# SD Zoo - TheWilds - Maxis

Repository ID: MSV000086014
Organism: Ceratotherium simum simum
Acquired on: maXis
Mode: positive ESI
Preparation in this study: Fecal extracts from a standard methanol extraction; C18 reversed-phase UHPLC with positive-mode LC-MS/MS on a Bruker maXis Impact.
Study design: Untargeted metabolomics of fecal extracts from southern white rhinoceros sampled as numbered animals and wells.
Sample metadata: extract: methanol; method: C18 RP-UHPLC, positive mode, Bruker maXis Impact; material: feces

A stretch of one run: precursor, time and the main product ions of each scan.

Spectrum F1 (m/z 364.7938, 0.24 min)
112.8973, 20 | 114.8925, 6 | 136.9316, 8 | 142.0871, 6 | 152.0560, 9 | 180.9034, 10 | 196.8775, 41 | 196.9213, 6 | 198.8771, 11 | 203.9894, 8 | 212.8504, 100 | 214.8476, 26 | 214.9639, 12 | 240.8989, 7 | 273.1509, 8 | 280.8323, 7 | 294.9286, 7 | 310.9010, 8

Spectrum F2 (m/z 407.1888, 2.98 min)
86.0991, 6 | 120.0825, 6 | 121.0646, 6 | 139.0056, 5 | 148.0519, 5 | 175.0393, 5 | 246.1102, 6 | 265.0822, 6 | 283.1114, 8 | 284.0593, 5 | 349.1800, 29 | 361.1851, 6 | 407.1909, 100

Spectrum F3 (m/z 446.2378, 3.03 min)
102.0927, 100 | 103.0941, 6 | 107.0535, 4 | 123.1194, 18 | 124.1208, 5 | 139.0711, 5 | 145.0506, 22 | 217.0914, 5 | 261.1038, 5 | 294.0764, 5 | 313.0897, 5 | 321.0735, 5 | 337.0675, 4 | 446.2375, 41

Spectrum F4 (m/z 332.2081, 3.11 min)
100.0742, 6 | 101.0625, 7 | 123.0787, 13 | 137.0222, 7 | 137.0966, 26 | 138.0998, 7 | 151.1154, 7 | 154.1227, 13 | 181.1019, 6 | 215.0710, 9 | 223.0748, 7 | 236.1625, 22 | 253.0875, 6 | 271.0579, 6 | 272.1864, 100 | 273.1891, 17 | 330.2302, 8 | 332.2086, 26

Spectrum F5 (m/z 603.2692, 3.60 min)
227.0593, 22 | 245.0701, 37 | 246.0746, 3 | 263.0807, 58 | 264.0840, 7 | 281.0917, 4 | 415.1639, 100 | 416.1672, 21 | 417.1663, 4 | 433.1762, 6

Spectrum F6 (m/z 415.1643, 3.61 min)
171.0357, 6 | 182.1196, 3 | 189.0473, 7 | 209.0489, 16 | 227.0607, 67 | 228.0624, 7 | 245.0703, 100 | 246.0729, 10 | 263.0807, 97 | 264.0842, 11 | 281.0888, 8 | 415.1642, 7

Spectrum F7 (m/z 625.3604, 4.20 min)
393.9698, 3 | 455.9884, 3 | 475.9913, 3 | 477.9903, 5 | 540.0068, 11 | 558.0170, 4 | 622.0292, 100 | 623.0311, 27

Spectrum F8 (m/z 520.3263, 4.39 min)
119.0861, 3 | 123.0803, 3 | 145.1025, 3 | 147.1181, 3 | 197.0781, 3 | 237.0816, 4 | 237.1079, 4 | 257.0699, 3 | 339.1399, 3 | 348.2155, 3 | 361.0976, 3 | 384.2629, 3 | 402.2694, 5 | 420.2722, 6 | 517.2639, 4 | 517.3127, 7 | 518.3185, 3 | 520.3278, 100

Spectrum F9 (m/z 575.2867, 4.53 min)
123.0413, 12 | 140.0712, 67 | 141.0723, 8 | 148.0766, 74 | 149.0780, 8 | 229.1372, 12 | 287.1393, 100 | 288.1432, 30 | 289.1537, 76 | 290.1597, 12 | 392.1999, 9 | 393.2071, 14 | 416.2098, 8 | 417.1995, 8 | 434.2058, 49 | 435.2167, 25 | 573.3077, 8 | 575.2914, 27

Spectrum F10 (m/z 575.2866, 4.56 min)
137.0581, 27 | 138.0645, 18 | 140.0712, 100 | 148.0776, 47 | 247.0934, 18 | 255.1861, 34 | 267.1170, 24 | 283.1117, 19 | 287.1378, 48 | 289.1542, 30 | 311.1430, 19 | 327.1366, 20 | 331.0807, 17 | 434.2069, 33 | 543.3448, 17 | 572.4352, 28 | 573.2797, 19 | 573.3116, 25

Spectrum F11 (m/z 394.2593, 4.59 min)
111.1021, 4 | 131.0480, 5 | 137.0577, 4 | 147.0441, 7 | 147.1178, 4 | 193.0889, 5 | 199.1103, 4 | 206.1170, 9 | 240.2319, 29 | 241.2361, 6 | 258.2418, 100 | 259.2494, 21 | 376.2473, 4 | 394.2577, 73

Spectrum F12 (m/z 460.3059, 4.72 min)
123.0408, 5 | 133.1012, 5 | 137.0994, 3 | 138.0665, 3 | 147.1189, 6 | 153.0240, 4 | 174.0913, 15 | 177.0891, 3 | 195.1041, 3 | 257.1692, 3 | 291.1928, 4 | 387.2504, 3 | 389.2516, 4 | 439.3495, 4 | 444.2310, 3 | 444.2857, 5 | 444.3386, 3 | 460.3062, 100

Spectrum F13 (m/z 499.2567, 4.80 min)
231.0927, 4 | 251.0964, 5 | 257.1082, 5 | 267.1208, 3 | 269.1076, 31 | 270.1100, 5 | 273.1073, 3 | 287.1176, 63 | 288.1202, 9 | 305.1278, 100 | 306.1305, 14 | 323.1383, 11 | 386.2678, 4 | 404.2763, 6 | 499.2578, 12

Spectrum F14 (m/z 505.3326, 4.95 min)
109.0988, 3 | 133.1036, 3 | 135.1165, 5 | 157.1045, 3 | 161.0941, 4 | 177.0933, 3 | 238.1127, 3 | 250.1753, 3 | 277.1428, 3 | 284.1382, 3 | 293.2001, 4 | 362.0485, 3 | 366.2232, 3 | 503.2372, 4 | 503.2918, 6 | 503.3407, 5 | 505.3345, 100

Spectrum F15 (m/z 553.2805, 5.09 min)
136.1156, 10 | 243.1809, 8 | 255.1862, 70 | 256.1908, 15 | 267.1481, 9 | 268.1521, 9 | 311.1512, 8 | 313.1232, 9 | 344.2228, 12 | 386.2231, 9 | 387.2314, 42 | 388.2352, 43 | 389.2419, 14 | 432.1896, 42 | 433.1914, 17 | 523.2269, 8 | 551.3138, 8 | 553.2800, 100

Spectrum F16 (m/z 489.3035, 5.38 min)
83.0866, 5 | 105.0700, 7 | 109.1012, 12 | 111.0820, 5 | 121.1010, 7 | 149.1282, 6 | 159.1121, 5 | 171.1167, 6 | 189.1652, 7 | 197.0782, 7 | 199.1484, 7 | 203.1412, 6 | 213.1212, 5 | 251.1725, 5 | 453.3362, 5 | 486.3183, 6 | 487.3048, 9 | 489.3029, 100

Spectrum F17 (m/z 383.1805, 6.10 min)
81.0700, 4 | 95.0896, 5 | 105.0724, 5 | 110.1066, 5 | 121.0619, 8 | 121.1013, 4 | 123.0426, 5 | 133.1027, 9 | 137.0980, 10 | 181.0928, 5 | 189.0928, 4 | 197.0751, 4 | 209.0826, 5 | 223.0975, 4 | 255.1253, 4 | 295.1505, 6 | 381.2625, 6 | 383.1842, 100

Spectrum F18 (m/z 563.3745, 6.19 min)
109.0707, 5 | 137.0575, 6 | 197.0753, 5 | 295.1217, 6 | 525.3314, 5 | 561.4016, 11 | 563.3781, 100

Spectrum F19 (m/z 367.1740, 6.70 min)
111.0440, 8 | 121.0631, 6 | 145.1001, 6 | 155.1063, 5 | 164.0840, 5 | 165.0917, 5 | 179.1028, 4 | 199.0315, 5 | 237.1097, 13 | 295.1541, 6 | 347.2562, 43 | 348.2646, 17 | 365.1457, 6 | 365.1949, 6 | 365.2680, 100

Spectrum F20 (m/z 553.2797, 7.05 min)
123.0432, 4 | 137.0576, 4 | 179.0705, 6 | 237.1040, 4 | 251.1272, 4 | 295.1509, 5 | 311.1465, 4 | 479.2756, 5 | 509.2109, 4 | 509.2551, 5 | 521.2577, 5 | 522.2291, 17 | 523.2358, 6 | 523.2704, 16 | 525.2885, 5 | 551.2672, 77 | 551.3585, 8 | 553.2784, 100

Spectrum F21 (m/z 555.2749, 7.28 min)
123.0436, 14 | 137.0567, 6 | 193.0810, 9 | 195.0993, 9 | 197.0794, 7 | 209.0792, 8 | 223.0918, 7 | 235.1326, 6 | 237.1091, 8 | 253.1012, 8 | 253.1422, 5 | 311.1465, 10 | 481.3002, 9 | 525.2786, 5 | 535.2757, 5 | 553.2783, 100 | 553.3849, 7 | 555.2823, 11

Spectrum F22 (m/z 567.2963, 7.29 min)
121.1015, 3 | 123.0433, 4 | 123.0800, 4 | 137.0569, 3 | 181.0845, 6 | 209.0832, 5 | 223.0958, 7 | 237.1076, 5 | 251.1330, 4 | 253.1020, 3 | 267.1244, 3 | 293.1397, 4 | 311.1442, 3 | 323.1435, 8 | 519.2353, 3 | 551.2599, 3 | 565.2473, 13 | 567.2962, 100

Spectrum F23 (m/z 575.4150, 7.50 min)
123.0445, 2 | 137.0605, 2 | 165.0561, 2 | 179.0703, 3 | 195.1059, 2 | 223.0940, 2 | 237.1084, 4 | 325.1607, 2 | 503.2612, 2 | 535.2703, 3 | 575.4137, 100

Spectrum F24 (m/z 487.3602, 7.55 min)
123.0438, 3 | 133.1030, 12 | 134.1051, 3 | 137.0567, 3 | 138.0981, 2 | 181.0838, 5 | 193.0806, 2 | 197.0774, 3 | 207.0544, 2 | 487.3605, 100

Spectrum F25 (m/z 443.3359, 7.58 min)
109.0651, 5 | 119.0862, 3 | 123.0430, 10 | 123.0784, 3 | 137.0575, 7 | 159.0302, 3 | 177.0866, 5 | 179.0686, 3 | 193.0866, 5 | 195.0980, 3 | 209.0811, 4 | 211.0940, 3 | 237.1100, 12 | 238.1165, 4 | 251.1220, 3 | 253.1409, 3 | 254.1116, 3 | 443.3331, 100

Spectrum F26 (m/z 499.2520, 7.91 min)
123.0430, 49 | 137.0598, 36 | 169.0481, 25 | 179.0693, 32 | 179.1091, 38 | 181.0826, 61 | 193.0813, 41 | 195.0990, 80 | 197.0795, 38 | 237.1099, 100 | 251.1238, 24 | 267.1202, 45 | 277.1477, 26 | 295.1548, 38 | 309.1695, 38 | 367.1792, 25 | 497.2874, 25 | 497.3569, 35

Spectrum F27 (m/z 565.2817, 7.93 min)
123.0440, 4 | 197.0784, 2 | 209.0786, 5 | 211.0881, 2 | 295.1523, 2 | 307.1234, 2 | 311.1465, 2 | 365.1733, 2 | 507.2545, 3 | 508.2507, 2 | 519.2219, 2 | 520.2545, 3 | 521.2553, 2 | 524.2498, 2 | 534.2560, 2 | 538.2800, 2 | 563.3297, 2 | 565.2811, 100

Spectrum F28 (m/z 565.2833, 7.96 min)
123.0417, 8 | 137.0565, 4 | 158.9665, 4 | 179.0676, 5 | 211.0946, 5 | 217.0812, 4 | 237.1102, 6 | 295.1502, 4 | 309.1316, 4 | 374.2778, 4 | 495.2732, 5 | 520.2466, 3 | 562.4128, 4 | 563.3242, 5 | 563.3774, 4 | 563.4212, 6 | 565.2819, 100

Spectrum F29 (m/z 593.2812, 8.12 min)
121.1032, 5 | 123.0458, 4 | 165.0539, 6 | 179.1064, 5 | 181.0850, 5 | 209.0762, 4 | 235.1307, 7 | 237.1048, 5 | 253.1361, 4 | 291.1095, 4 | 311.1429, 7 | 325.1644, 8 | 381.1849, 4 | 533.2529, 5 | 534.2617, 5 | 591.2598, 4 | 591.4282, 5 | 593.2775, 100

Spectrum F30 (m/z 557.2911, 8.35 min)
121.0647, 27 | 123.0424, 58 | 165.0527, 42 | 179.0698, 41 | 181.0825, 33 | 195.0991, 100 | 237.1140, 65 | 251.1284, 29 | 255.1318, 36 | 295.1546, 63 | 299.0663, 29 | 301.2121, 48 | 309.1673, 29 | 311.1459, 48 | 367.2046, 33 | 513.2712, 27 | 519.3020, 31 | 555.2789, 40

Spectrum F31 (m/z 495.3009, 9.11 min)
123.0420, 16 | 123.0800, 4 | 125.0206, 4 | 137.0586, 4 | 165.0514, 4 | 179.0677, 6 | 181.0834, 3 | 195.0992, 3 | 197.0791, 5 | 205.0861, 3 | 209.0807, 6 | 237.1121, 12 | 249.1131, 5 | 251.1286, 5 | 253.1108, 3 | 307.1508, 4 | 325.1599, 3 | 495.3004, 100

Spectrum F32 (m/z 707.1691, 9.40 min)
123.0419, 6 | 137.0600, 7 | 177.0859, 3 | 181.0818, 6 | 195.1001, 2 | 197.0794, 4 | 209.0790, 4 | 226.9518, 2 | 237.1087, 6 | 251.1231, 3 | 271.1178, 3 | 311.1442, 2 | 329.1582, 2 | 357.0640, 4 | 367.1730, 3 | 381.1904, 3 | 705.3669, 4 | 707.1689, 100

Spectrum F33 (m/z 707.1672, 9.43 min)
123.0426, 13 | 137.0593, 9 | 181.0825, 7 | 209.0780, 5 | 223.0961, 6 | 237.1128, 9 | 251.1225, 5 | 253.1033, 5 | 255.1245, 7 | 271.1190, 4 | 295.1526, 7 | 329.1599, 8 | 351.1801, 8 | 355.0676, 5 | 356.0741, 5 | 358.0652, 4 | 409.2237, 5 | 707.1691, 100

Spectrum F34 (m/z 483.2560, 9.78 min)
123.0417, 82 | 163.0724, 21 | 165.0524, 22 | 177.0888, 27 | 179.0681, 37 | 181.0842, 46 | 193.0835, 33 | 195.0986, 53 | 209.0794, 35 | 221.1130, 22 | 223.0951, 32 | 237.1104, 100 | 251.1276, 27 | 293.1402, 21 | 295.1526, 60 | 353.1966, 35 | 481.2431, 26 | 483.2538, 21

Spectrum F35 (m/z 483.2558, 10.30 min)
123.0429, 65 | 137.0570, 16 | 177.0882, 31 | 179.0674, 30 | 181.0858, 34 | 193.0831, 23 | 195.0992, 40 | 197.0810, 17 | 209.0791, 17 | 209.1141, 17 | 221.1115, 17 | 223.0943, 18 | 235.1304, 24 | 237.1106, 100 | 293.1327, 21 | 295.1512, 48 | 353.1933, 20 | 483.2614, 26

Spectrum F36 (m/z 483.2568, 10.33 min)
123.0425, 41 | 137.0574, 31 | 179.0683, 28 | 181.0844, 47 | 193.0848, 24 | 195.0988, 42 | 209.0766, 25 | 223.0948, 37 | 235.1294, 25 | 237.1108, 100 | 251.1244, 23 | 253.1414, 21 | 293.1347, 18 | 295.1516, 63 | 353.1927, 19 | 481.2417, 20 | 481.2780, 22 | 483.2547, 24

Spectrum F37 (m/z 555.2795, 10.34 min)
123.0430, 68 | 137.0587, 24 | 179.0679, 24 | 181.0845, 57 | 193.0838, 61 | 195.0988, 63 | 197.0799, 34 | 223.0944, 34 | 235.1316, 26 | 237.1107, 100 | 251.1225, 41 | 293.1719, 23 | 295.1526, 67 | 311.1443, 28 | 351.1767, 22 | 367.2099, 24 | 553.2969, 24 | 555.2825, 23

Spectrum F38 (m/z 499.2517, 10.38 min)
123.0418, 75 | 137.0587, 26 | 179.0693, 23 | 181.0840, 50 | 193.0842, 36 | 195.0992, 50 | 197.0793, 29 | 209.0780, 30 | 235.1317, 33 | 237.1099, 100 | 251.1233, 28 | 267.1212, 22 | 295.1509, 41 | 309.1685, 23 | 311.1447, 18 | 497.2391, 21 | 497.2708, 24 | 499.2509, 22

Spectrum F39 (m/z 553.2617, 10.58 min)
123.0420, 100 | 179.0681, 36 | 181.0834, 56 | 193.0838, 36 | 195.1016, 38 | 226.9525, 22 | 235.1328, 23 | 237.1099, 53 | 251.1296, 30 | 267.1187, 25 | 279.1190, 22 | 295.1515, 61 | 309.1667, 25 | 311.1484, 26 | 550.6277, 56 | 551.2808, 24 | 551.3513, 36 | 551.6369, 28

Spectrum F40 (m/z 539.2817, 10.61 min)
123.0421, 66 | 137.0589, 30 | 179.0674, 28 | 181.0853, 55 | 193.0826, 45 | 195.0993, 46 | 197.0779, 28 | 209.0779, 32 | 223.0952, 36 | 237.1094, 100 | 251.1254, 49 | 282.2797, 33 | 293.1359, 30 | 295.1535, 70 | 311.1464, 29 | 335.1837, 31 | 351.1791, 44 | 539.2873, 30

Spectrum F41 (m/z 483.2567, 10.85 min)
123.0419, 49 | 137.0579, 16 | 179.0670, 29 | 181.0836, 30 | 193.0837, 24 | 195.0991, 32 | 197.0816, 18 | 209.0786, 25 | 223.0943, 28 | 235.1324, 33 | 237.1100, 100 | 251.1248, 17 | 293.1364, 15 | 295.1526, 51 | 309.1666, 15 | 311.1464, 15 | 481.2665, 21 | 483.2552, 29

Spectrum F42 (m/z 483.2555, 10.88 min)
123.0427, 57 | 137.0580, 24 | 179.0679, 28 | 181.0837, 45 | 193.0836, 25 | 195.0992, 35 | 209.0786, 27 | 221.1178, 16 | 223.0937, 23 | 235.1314, 40 | 237.1112, 100 | 238.1122, 17 | 295.1524, 69 | 351.1783, 26 | 353.1902, 17 | 481.2397, 26 | 481.2711, 19 | 483.2553, 22

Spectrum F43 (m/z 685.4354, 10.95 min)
123.0429, 5 | 137.0589, 4 | 158.9655, 2 | 179.0680, 3 | 181.0843, 6 | 193.0835, 2 | 197.0784, 4 | 209.0789, 5 | 211.0937, 3 | 223.0932, 3 | 226.9500, 4 | 237.1088, 8 | 295.1499, 4 | 311.1474, 4 | 323.1466, 3 | 341.1540, 3 | 385.1854, 3 | 685.4364, 100

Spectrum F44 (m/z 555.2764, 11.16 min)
123.0423, 100 | 158.9643, 44 | 179.0681, 57 | 181.0847, 60 | 193.0852, 54 | 195.1003, 47 | 197.0792, 26 | 209.0786, 33 | 226.9505, 34 | 235.1310, 42 | 237.1114, 95 | 251.0894, 26 | 251.1254, 47 | 253.1427, 29 | 267.1214, 27 | 295.1534, 69 | 311.1428, 37 | 553.3036, 48

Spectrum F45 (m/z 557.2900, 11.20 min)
123.0417, 66 | 137.0573, 46 | 158.9643, 39 | 179.0697, 42 | 181.0852, 60 | 193.0841, 34 | 195.0996, 39 | 197.0791, 38 | 209.0790, 35 | 223.0959, 30 | 226.9512, 31 | 235.1294, 31 | 237.1097, 100 | 251.1270, 50 | 295.1516, 52 | 309.1682, 30 | 311.1450, 38 | 555.3172, 31

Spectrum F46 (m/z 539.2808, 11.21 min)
123.0424, 38 | 137.0583, 17 | 179.0686, 23 | 181.0826, 34 | 193.0847, 23 | 195.0999, 28 | 209.0792, 19 | 223.0947, 16 | 235.1320, 17 | 237.1101, 53 | 251.1241, 18 | 282.2803, 100 | 283.2802, 19 | 293.1353, 22 | 295.1536, 21 | 309.1686, 15 | 537.2626, 15 | 539.2787, 21

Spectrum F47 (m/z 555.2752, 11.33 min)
123.0426, 100 | 137.0583, 40 | 158.9649, 28 | 177.0899, 26 | 179.0681, 34 | 181.0846, 63 | 193.0833, 28 | 195.1004, 43 | 197.0781, 29 | 209.0795, 28 | 223.0948, 26 | 235.1301, 32 | 237.1101, 93 | 251.1262, 52 | 293.1377, 25 | 295.1523, 59 | 311.1470, 31 | 553.2947, 27

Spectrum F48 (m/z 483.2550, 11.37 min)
123.0419, 68 | 137.0583, 28 | 179.0693, 46 | 181.0851, 30 | 193.0828, 33 | 195.0991, 53 | 209.0798, 26 | 221.1153, 20 | 223.0952, 24 | 235.1301, 45 | 237.1107, 100 | 251.1281, 23 | 253.1393, 19 | 293.1323, 25 | 295.1530, 58 | 353.1951, 21 | 481.2475, 23 | 483.2524, 33

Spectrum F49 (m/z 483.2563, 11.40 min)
123.0424, 60 | 137.0573, 26 | 177.0890, 22 | 179.0685, 36 | 179.1055, 17 | 181.0840, 60 | 193.0848, 31 | 195.0988, 53 | 197.0801, 30 | 209.0802, 23 | 223.0941, 22 | 235.1302, 31 | 237.1105, 100 | 251.1262, 26 | 295.1515, 65 | 353.1932, 20 | 481.2768, 24 | 483.2590, 21

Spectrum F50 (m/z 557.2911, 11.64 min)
123.0431, 86 | 137.0589, 41 | 158.9644, 49 | 179.0694, 39 | 181.0849, 67 | 193.0833, 45 | 195.1011, 64 | 209.0798, 42 | 223.0937, 33 | 226.9498, 39 | 237.1106, 100 | 251.1266, 53 | 269.1361, 33 | 295.1511, 87 | 311.1465, 44 | 555.2787, 38 | 555.3139, 35 | 557.2930, 43

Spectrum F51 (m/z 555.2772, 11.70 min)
123.0423, 92 | 158.9651, 32 | 179.0675, 40 | 181.0840, 87 | 193.0838, 39 | 195.0982, 61 | 197.0777, 49 | 209.0785, 49 | 223.0926, 26 | 237.1103, 100 | 251.1236, 41 | 253.1054, 26 | 255.1193, 25 | 293.1335, 25 | 295.1537, 60 | 309.1674, 26 | 311.1482, 45 | 553.2953, 38

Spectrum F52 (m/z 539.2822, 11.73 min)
123.0422, 67 | 179.0678, 31 | 181.0829, 50 | 193.0847, 30 | 195.0990, 56 | 209.0786, 38 | 223.0930, 29 | 235.1316, 31 | 237.1105, 100 | 251.1254, 38 | 282.2801, 47 | 293.1360, 35 | 295.1505, 85 | 307.1503, 24 | 351.1771, 31 | 353.1911, 32 | 537.2617, 28 | 539.2835, 36

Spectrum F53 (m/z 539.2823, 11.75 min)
123.0421, 59 | 137.0588, 30 | 179.0687, 36 | 181.0858, 67 | 193.0838, 35 | 195.0990, 49 | 200.9523, 35 | 209.0802, 32 | 223.0946, 29 | 235.1322, 39 | 237.1107, 100 | 251.1267, 42 | 282.2787, 38 | 295.1525, 85 | 351.1777, 41 | 353.1933, 27 | 537.2615, 33 | 539.2803, 39

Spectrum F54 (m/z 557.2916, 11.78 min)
123.0425, 100 | 137.0585, 41 | 179.0680, 33 | 181.0863, 88 | 193.0838, 30 | 195.0992, 75 | 197.0786, 49 | 209.0788, 32 | 223.0923, 28 | 235.1342, 32 | 237.1113, 97 | 251.1282, 47 | 253.1061, 33 | 295.1515, 48 | 311.1478, 46 | 351.1822, 26 | 555.2681, 27 | 557.2911, 26

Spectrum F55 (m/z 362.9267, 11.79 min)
90.9779, 100 | 123.0420, 13 | 137.0556, 11 | 158.9637, 66 | 161.0207, 10 | 179.0692, 13 | 191.0678, 15 | 193.0856, 28 | 195.1005, 12 | 226.9530, 9 | 227.0251, 13 | 237.1105, 25 | 295.1124, 17 | 305.1370, 12 | 307.1121, 10 | 307.1523, 26 | 361.2277, 14 | 361.2703, 20

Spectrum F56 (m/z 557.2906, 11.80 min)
123.0422, 64 | 137.0583, 41 | 158.9648, 31 | 177.0895, 24 | 179.0694, 31 | 181.0842, 59 | 193.0836, 44 | 195.0991, 60 | 197.0799, 46 | 211.0945, 30 | 223.0929, 30 | 237.1110, 100 | 251.1275, 35 | 295.1528, 58 | 309.1669, 24 | 311.1475, 41 | 555.2765, 23 | 557.2918, 39

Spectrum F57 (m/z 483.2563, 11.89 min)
123.0427, 61 | 137.0579, 34 | 179.0673, 35 | 181.0848, 46 | 195.1005, 46 | 209.0800, 23 | 221.1147, 17 | 223.0932, 18 | 235.1317, 35 | 237.1106, 100 | 238.1131, 19 | 251.0912, 19 | 251.1265, 33 | 293.1371, 27 | 295.1532, 76 | 353.1940, 16 | 481.2686, 17 | 483.2567, 29

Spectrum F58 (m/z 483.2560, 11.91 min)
123.0426, 71 | 137.0576, 25 | 179.0682, 44 | 181.0833, 45 | 193.0844, 29 | 195.0995, 58 | 197.0785, 21 | 209.0773, 26 | 223.0956, 31 | 235.1306, 30 | 237.1109, 100 | 251.1261, 24 | 293.1365, 21 | 295.1530, 67 | 351.1805, 23 | 353.1920, 21 | 481.2746, 22 | 483.2555, 21
